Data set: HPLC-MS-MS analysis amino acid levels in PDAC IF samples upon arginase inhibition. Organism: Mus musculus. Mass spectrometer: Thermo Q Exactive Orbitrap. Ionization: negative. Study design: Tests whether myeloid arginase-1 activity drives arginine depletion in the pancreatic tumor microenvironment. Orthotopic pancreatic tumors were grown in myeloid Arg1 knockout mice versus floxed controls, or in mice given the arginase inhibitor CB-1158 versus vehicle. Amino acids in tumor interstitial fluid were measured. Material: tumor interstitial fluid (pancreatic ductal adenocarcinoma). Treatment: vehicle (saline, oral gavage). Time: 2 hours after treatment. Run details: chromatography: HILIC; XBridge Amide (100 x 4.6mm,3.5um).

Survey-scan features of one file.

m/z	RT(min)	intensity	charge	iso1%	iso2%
120.901	4.15	4.1e4	-	-	-
138.988	4.15	4.0e4	-	-	-
124.992	4.15	3.9e4	-	-	-
412.958	4.15	3.8e4	-	-	-
176.981	4.15	3.1e4	-	-	-
290.936	4.15	2.8e4	-	-	-
94.991	4.15	2.6e4	-	-	-
99.045	4.15	2.4e4	-	-	-
188.986	4.17	2.4e5	-	-	-
299.006	4.17	1.7e5	-	-	-
374.993	4.17	6.6e4	-	-	-
219.007	4.17	6.0e4	-	-	-
241.012	4.17	5.0e4	-	-	-
91.051	4.17	4.3e4	-	-	-
286.912	4.17	3.8e4	-	-	-
168.914	4.17	3.7e4	-	-	-
320.997	4.17	2.9e4	-	-	-
148.044	4.17	2.8e4	-	-	-
128.053	4.17	2.6e4	-	-	-
374.245	4.17	2.4e4	-	-	-
119.039	4.17	2.3e4	-	-	-
223.020	4.19	1.3e5	-	-	-
142.975	4.19	1.1e5	-	-	-
126.909	4.19	6.8e4	-	-	-
202.988	4.19	6.1e4	-	-	-
61.020	4.19	3.8e4	-	-	-
232.979	4.19	3.5e4	-	-	-
180.088	4.19	3.1e4	-	-	-
170.911	4.19	2.5e4	-	-	-
198.041	4.19	2.2e4	-	-	-
66.011	4.19	2.1e4	-	-	-
84.952	4.22	1.4e5	-	-	-
404.016	4.22	5.3e4	-	-	-
167.932	4.24	4.2e4	-	-	-
119.025	4.24	3.0e4	-	-	-
154.051	4.24	1.8e4	-	-	-
197.963	4.27	1.7e4	-	-	-
169.018	4.29	4.3e4	-	-	-
169.929	4.29	1.9e4	-	-	-
278.000	4.29	1.9e4	-	-	-
306.924	4.31	3.8e5	1	6	-
182.046	4.31	2.4e5	-	-	-
242.007	4.31	2.2e5	1	11	-
237.995	4.31	1.1e5	-	-	-
68.996	4.31	4.3e4	-	-	-
142.041	4.31	3.3e4	-	-	-
138.056	4.31	3.1e4	-	-	-
156.938	4.31	2.6e4	-	-	-
120.021	4.31	2.6e4	-	-	-
200.023	4.31	2.2e4	-	-	-
215.838	4.34	6.4e4	-	-	-
156.984	4.34	5.6e4	-	-	-
249.007	4.34	3.1e4	-	-	-
217.836	4.34	3.1e4	-	-	-
119.031	4.34	3.0e4	-	-	-
149.025	4.34	2.7e4	-	-	-
104.035	4.34	2.5e4	-	-	-
199.098	4.34	2.3e4	-	-	-
119.039	4.34	2.1e4	-	-	-
312.927	4.34	2.0e4	-	-	-
124.999	4.36	2.4e4	-	-	-
141.078	4.36	2.0e4	-	-	-
141.012	4.39	7.0e4	-	-	-
130.944	4.41	2.4e5	-	-	-
180.879	4.41	5.2e4	-	-	-
159.869	4.41	3.9e4	-	-	-
196.843	4.41	2.8e4	-	-	-
157.062	4.41	2.5e4	-	-	-
126.957	4.41	2.5e4	-	-	-
209.853	4.41	2.4e4	-	-	-
186.114	4.41	1.7e4	-	-	-
155.874	4.44	3.0e5	-	-	-
157.872	4.44	1.6e5	-	-	-
247.810	4.44	1.4e5	-	-	-
178.881	4.44	1.3e5	-	-	-
100.934	4.44	9.4e4	-	-	-
249.808	4.44	5.7e4	-	-	-
181.051	4.46	5.6e4	-	-	-
157.901	4.46	3.3e4	-	-	-
157.044	4.46	2.2e4	-	-	-
129.051	4.48	4.1e4	-	-	-
160.040	4.51	5.4e4	-	-	-
267.028	4.51	3.4e4	-	-	-
131.944	4.51	2.8e4	-	-	-
173.118	4.51	2.5e4	-	-	-
160.842	4.51	2.2e4	-	-	-
259.813	4.53	1.8e5	-	-	-
211.059	4.53	1.3e5	-	-	-
188.952	4.53	9.8e4	-	-	-
227.033	4.53	7.7e4	-	-	-
190.949	4.53	5.9e4	-	-	-
235.954	4.53	5.5e4	-	-	-
414.214	4.53	5.2e4	-	-	-
202.051	4.53	5.2e4	-	-	-
281.043	4.53	3.8e4	-	-	-
126.944	4.53	3.4e4	-	-	-
126.912	4.53	3.0e4	-	-	-
170.833	4.53	2.9e4	-	-	-
298.138	4.53	2.9e4	-	-	-
360.130	4.53	2.8e4	-	-	-
